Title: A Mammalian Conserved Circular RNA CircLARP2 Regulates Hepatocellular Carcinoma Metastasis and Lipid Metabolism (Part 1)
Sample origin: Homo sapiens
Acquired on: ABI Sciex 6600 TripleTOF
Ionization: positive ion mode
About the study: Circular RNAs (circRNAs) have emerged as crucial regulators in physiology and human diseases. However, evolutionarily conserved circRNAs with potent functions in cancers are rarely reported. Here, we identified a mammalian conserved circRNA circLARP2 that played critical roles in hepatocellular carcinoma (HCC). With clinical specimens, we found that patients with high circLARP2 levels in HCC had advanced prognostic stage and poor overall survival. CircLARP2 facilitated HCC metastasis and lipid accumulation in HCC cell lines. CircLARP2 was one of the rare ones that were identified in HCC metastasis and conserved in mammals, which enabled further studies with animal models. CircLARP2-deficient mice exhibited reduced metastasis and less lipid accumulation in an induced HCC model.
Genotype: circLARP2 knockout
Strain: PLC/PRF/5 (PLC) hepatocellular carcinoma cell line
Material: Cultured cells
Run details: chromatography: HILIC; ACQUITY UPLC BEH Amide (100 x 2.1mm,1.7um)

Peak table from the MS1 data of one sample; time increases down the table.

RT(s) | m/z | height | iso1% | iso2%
55 | 207.121 | 2.2e3 | - | -
55 | 286.310 | 5.9e3 | - | -
55 | 174.077 | 2.4e3 | - | -
56 | 313.269 | 9.2e3 | - | -
56 | 314.341 | 2.1e3 | - | -
57 | 335.102 | 4.9e3 | - | -
57 | 176.069 | 4.5e3 | - | -
57 | 402.270 | 2.3e3 | - | -
57 | 277.280 | 2.6e3 | - | -
57 | 196.127 | 2.4e3 | - | -
57 | 245.096 | 2.3e3 | - | -
58 | 258.279 | 1.3e4 | - | -
58 | 231.097 | 6.3e3 | - | -
58 | 786.593 | 4.5e3 | - | -
58 | 89.070 | 3.3e3 | - | -
58 | 363.327 | 3.1e3 | - | -
58 | 136.061 | 2.8e3 | - | -
58 | 279.156 | 2.6e3 | - | -
58 | 221.114 | 2.1e3 | - | -
58 | 139.084 | 2.1e3 | - | -
59 | 192.158 | 5.6e3 | - | -
59 | 335.107 | 5.2e3 | - | -
59 | 77.012 | 4.6e3 | - | -
59 | 296.252 | 2.9e3 | - | -
59 | 520.332 | 2.7e3 | - | -
59 | 328.230 | 2.4e3 | - | -
59 | 277.285 | 2.3e3 | - | -
59 | 151.095 | 9.9e3 | - | -
59 | 217.102 | 9.2e3 | - | -
59 | 105.044 | 8.0e3 | - | -
59 | 732.553 | 7.7e3 | - | -
59 | 184.075 | 2.7e3 | - | -
59 | 610.179 | 2.6e3 | - | -
59 | 265.109 | 2.4e3 | - | -
59 | 387.262 | 2.2e3 | - | -
60 | 265.070 | 4.4e3 | - | -
60 | 147.076 | 3.8e3 | - | -
60 | 381.293 | 2.3e3 | - | -
61 | 122.680 | 1.3e4 | 13 | -
61 | 106.028 | 9.6e3 | - | -
